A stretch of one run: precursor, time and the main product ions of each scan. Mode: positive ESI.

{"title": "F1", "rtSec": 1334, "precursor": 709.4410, "peak_mz": [81.069, 109.063, 109.103, 121.099, 133.106, 135.115, 161.132, 173.130, 179.143, 201.167, 207.146, 211.153, 215.180, 227.176, 241.197, 257.254, 267.211, 268.215, 275.241, 285.226, 286.226, 303.232, 304.235, 305.240], "ab": [27, 23, 22, 25, 26, 51, 34, 24, 28, 28, 22, 23, 23, 35, 21, 25, 103, 22, 26, 167, 41, 1000, 269, 35]}

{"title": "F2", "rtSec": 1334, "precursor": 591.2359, "peak_mz": [590.412, 591.260], "ab": [59, 1000]}

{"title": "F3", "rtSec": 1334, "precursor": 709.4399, "peak_mz": [81.070, 95.088, 107.089, 109.065, 119.087, 121.104, 125.093, 131.086, 135.116, 136.117, 137.096, 149.133, 159.113, 161.133, 163.148, 175.143, 179.141, 185.128, 211.156, 227.179, 241.195, 257.226, 259.208, 267.209, 275.236, 285.221, 286.225, 303.233, 304.236, 305.237], "ab": [30, 31, 24, 30, 27, 32, 28, 20, 32, 26, 47, 47, 26, 38, 21, 29, 61, 24, 21, 27, 36, 52, 28, 97, 43, 159, 50, 1000, 264, 39]}

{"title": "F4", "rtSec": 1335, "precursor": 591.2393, "peak_mz": [259.174, 313.286], "ab": [581, 1000]}

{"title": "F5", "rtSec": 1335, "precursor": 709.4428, "peak_mz": [81.069, 95.087, 109.063, 109.102, 119.086, 121.098, 123.116, 133.099, 135.115, 137.096, 161.131, 162.144, 163.115, 179.152, 199.148, 201.157, 207.138, 225.161, 227.179, 257.228, 259.208, 267.209, 268.215, 275.236, 285.223, 286.232, 303.232, 304.235, 305.238], "ab": [40, 23, 42, 21, 31, 33, 28, 55, 21, 55, 44, 20, 22, 32, 25, 25, 24, 24, 45, 30, 44, 80, 20, 51, 149, 31, 1000, 254, 40]}

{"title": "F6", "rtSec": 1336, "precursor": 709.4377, "peak_mz": [81.071, 95.084, 107.086, 109.066, 109.100, 121.104, 123.082, 133.101, 145.118, 159.120, 161.131, 169.136, 175.153, 179.138, 179.170, 187.149, 191.134, 201.164, 227.179, 257.231, 259.199, 267.212, 268.223, 275.236, 285.225, 286.229, 303.233, 303.373, 304.237], "ab": [37, 27, 22, 34, 29, 31, 37, 25, 22, 21, 58, 22, 33, 43, 21, 21, 22, 27, 23, 31, 26, 99, 46, 32, 162, 25, 1000, 28, 229]}

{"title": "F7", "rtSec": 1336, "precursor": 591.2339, "peak_mz": [259.206, 303.378, 313.264], "ab": [882, 720, 1000]}

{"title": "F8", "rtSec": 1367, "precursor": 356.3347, "peak_mz": [62.060, 63.062, 67.053, 69.069, 71.086, 81.072, 83.086, 85.101, 86.105, 95.085, 97.097, 99.117, 109.100, 137.132, 229.100, 338.350, 339.329], "ab": [1000, 48, 76, 92, 343, 121, 141, 288, 44, 271, 83, 156, 95, 42, 50, 250, 154]}

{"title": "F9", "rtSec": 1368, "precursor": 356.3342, "peak_mz": [62.060, 69.068, 71.086, 72.089, 81.070, 83.084, 85.100, 95.087, 97.102, 109.102, 111.116, 123.117, 125.132, 295.285, 338.340, 339.332, 340.325, 340.364], "ab": [1000, 57, 300, 34, 127, 69, 324, 143, 63, 102, 34, 65, 49, 33, 188, 265, 49, 57]}

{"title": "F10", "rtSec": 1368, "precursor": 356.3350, "peak_mz": [62.060, 63.062, 67.055, 69.069, 71.085, 81.069, 83.084, 85.101, 95.085, 97.099, 99.121, 109.102, 123.114, 137.133, 338.344, 339.324, 340.326, 340.405], "ab": [1000, 27, 43, 71, 177, 124, 95, 239, 206, 57, 36, 84, 41, 32, 171, 214, 52, 28]}

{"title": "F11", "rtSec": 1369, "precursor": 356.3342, "peak_mz": [57.067, 62.060, 67.055, 69.069, 71.085, 81.071, 83.083, 85.101, 86.120, 95.085, 97.103, 98.106, 99.118, 109.098, 123.118, 137.133, 338.345, 339.327, 340.349], "ab": [25, 1000, 26, 106, 281, 83, 71, 205, 21, 134, 91, 41, 44, 86, 30, 23, 132, 221, 43]}

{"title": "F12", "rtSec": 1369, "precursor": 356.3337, "peak_mz": [62.060, 63.063, 67.054, 69.074, 71.085, 81.070, 83.087, 85.101, 86.107, 95.086, 97.101, 99.116, 100.128, 109.103, 111.114, 123.121, 127.147, 338.337, 339.327, 340.330], "ab": [1000, 66, 61, 51, 276, 128, 74, 224, 21, 156, 86, 44, 27, 93, 34, 36, 25, 174, 219, 51]}

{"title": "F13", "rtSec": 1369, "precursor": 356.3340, "peak_mz": [62.060, 63.060, 67.054, 69.069, 71.086, 81.069, 83.084, 85.102, 95.085, 97.101, 99.114, 109.104, 111.118, 123.119, 338.342, 339.324, 340.335], "ab": [1000, 44, 51, 73, 231, 121, 69, 233, 183, 47, 42, 85, 25, 40, 211, 277, 47]}

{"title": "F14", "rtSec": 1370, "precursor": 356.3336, "peak_mz": [62.061, 63.063, 67.056, 67.080, 69.070, 71.085, 81.069, 83.086, 85.101, 95.086, 97.099, 99.114, 109.103, 123.119, 127.144, 137.131, 295.291, 338.339, 339.327, 340.321, 341.323], "ab": [1000, 78, 42, 22, 49, 243, 155, 69, 267, 191, 85, 37, 96, 42, 32, 39, 22, 259, 260, 60, 29]}

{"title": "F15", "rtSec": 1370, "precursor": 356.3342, "peak_mz": [57.070, 62.060, 63.064, 67.055, 69.068, 71.086, 72.090, 81.071, 83.085, 85.101, 86.105, 95.085, 97.101, 99.116, 109.104, 111.115, 123.115, 338.338, 339.329, 340.331], "ab": [22, 1000, 22, 55, 56, 201, 20, 85, 77, 236, 26, 169, 96, 29, 80, 29, 70, 192, 268, 39]}

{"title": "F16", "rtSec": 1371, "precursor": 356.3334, "peak_mz": [62.061, 63.063, 67.055, 69.069, 71.085, 81.069, 83.085, 85.101, 95.086, 96.090, 97.102, 99.115, 109.099, 111.117, 113.137, 123.118, 135.103, 137.129, 338.342, 339.334, 340.326], "ab": [1000, 37, 75, 39, 286, 103, 77, 248, 227, 20, 148, 71, 123, 35, 44, 43, 23, 25, 220, 279, 74]}

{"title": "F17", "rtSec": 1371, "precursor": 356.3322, "peak_mz": [57.071, 62.060, 63.068, 67.054, 69.070, 71.085, 72.088, 81.071, 83.089, 85.061, 85.102, 95.086, 97.101, 99.118, 109.100, 123.117, 135.122, 338.342, 339.324, 340.330, 341.329], "ab": [23, 1000, 58, 50, 115, 379, 32, 91, 34, 23, 221, 203, 68, 45, 121, 21, 27, 177, 310, 62, 36]}

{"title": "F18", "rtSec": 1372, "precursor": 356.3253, "peak_mz": [57.068, 62.060, 63.061, 67.054, 69.074, 71.086, 72.088, 81.070, 83.085, 85.102, 86.107, 95.086, 97.101, 99.119, 109.102, 111.115, 113.127, 123.116, 338.349, 339.327, 340.328, 340.370], "ab": [21, 1000, 25, 37, 51, 233, 30, 70, 103, 283, 26, 154, 60, 44, 62, 35, 22, 47, 172, 212, 35, 30]}

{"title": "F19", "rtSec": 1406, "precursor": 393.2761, "peak_mz": [149.023, 150.027, 281.180, 376.258, 376.408, 377.263, 377.341, 378.267], "ab": [193, 45, 41, 1000, 38, 283, 45, 49]}

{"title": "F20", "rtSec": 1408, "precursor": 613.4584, "peak_mz": [81.067, 93.072, 95.091, 107.087, 109.064, 121.099, 123.112, 137.129, 147.114, 159.138, 163.143, 174.128, 179.146, 235.235, 261.230, 279.231, 311.225, 333.241, 335.263, 335.371, 336.240, 337.266, 503.405, 595.457, 595.598, 597.538], "ab": [518, 530, 313, 349, 313, 410, 440, 301, 307, 397, 410, 349, 295, 349, 1000, 349, 307, 578, 771, 307, 343, 807, 361, 897, 343, 416]}

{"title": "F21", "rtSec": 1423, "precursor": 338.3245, "peak_mz": [67.053, 69.070, 70.062, 71.047, 71.085, 79.059, 81.068, 83.087, 84.090, 85.102, 86.060, 93.070, 95.085, 97.064, 97.101, 98.106, 100.077, 107.087, 109.100, 111.082, 111.116, 114.093, 115.103, 121.101, 123.118, 125.098, 128.107, 135.117, 137.135, 139.109, 142.119, 149.132, 156.144, 163.146, 164.152, 303.304], "ab": [241, 567, 82, 94, 294, 81, 322, 1000, 112, 270, 378, 292, 425, 327, 827, 113, 299, 139, 168, 116, 317, 462, 81, 283, 300, 182, 227, 256, 91, 173, 124, 187, 135, 109, 121, 102]}

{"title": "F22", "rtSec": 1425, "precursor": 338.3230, "peak_mz": [67.054, 69.069, 70.072, 71.085, 81.070, 83.085, 84.090, 85.103, 86.061, 86.099, 93.071, 95.085, 97.063, 97.101, 99.077, 100.077, 107.084, 109.100, 111.083, 111.117, 112.082, 114.091, 121.102, 125.096, 125.134, 128.108, 135.116, 137.131, 139.110, 149.131, 163.152, 184.179, 212.203, 282.304, 303.296, 321.311], "ab": [206, 826, 70, 476, 337, 1000, 85, 153, 139, 127, 156, 542, 417, 776, 74, 312, 268, 308, 263, 353, 89, 488, 132, 177, 92, 236, 396, 132, 194, 216, 91, 94, 79, 85, 95, 97]}

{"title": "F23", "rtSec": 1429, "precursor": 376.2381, "peak_mz": [275.216, 292.204, 293.194, 302.184], "ab": [564, 421, 631, 1000]}

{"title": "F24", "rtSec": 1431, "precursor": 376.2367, "peak_mz": [209.126, 292.198, 293.195, 302.186, 359.238], "ab": [536, 681, 620, 1000, 319]}

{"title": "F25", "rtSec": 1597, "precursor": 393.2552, "peak_mz": [275.167, 292.206, 302.181, 376.258, 377.262, 378.264], "ab": [48, 47, 46, 1000, 283, 41]}

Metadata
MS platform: micrOTOF-Q II
Run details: run type: pooled QC
Study: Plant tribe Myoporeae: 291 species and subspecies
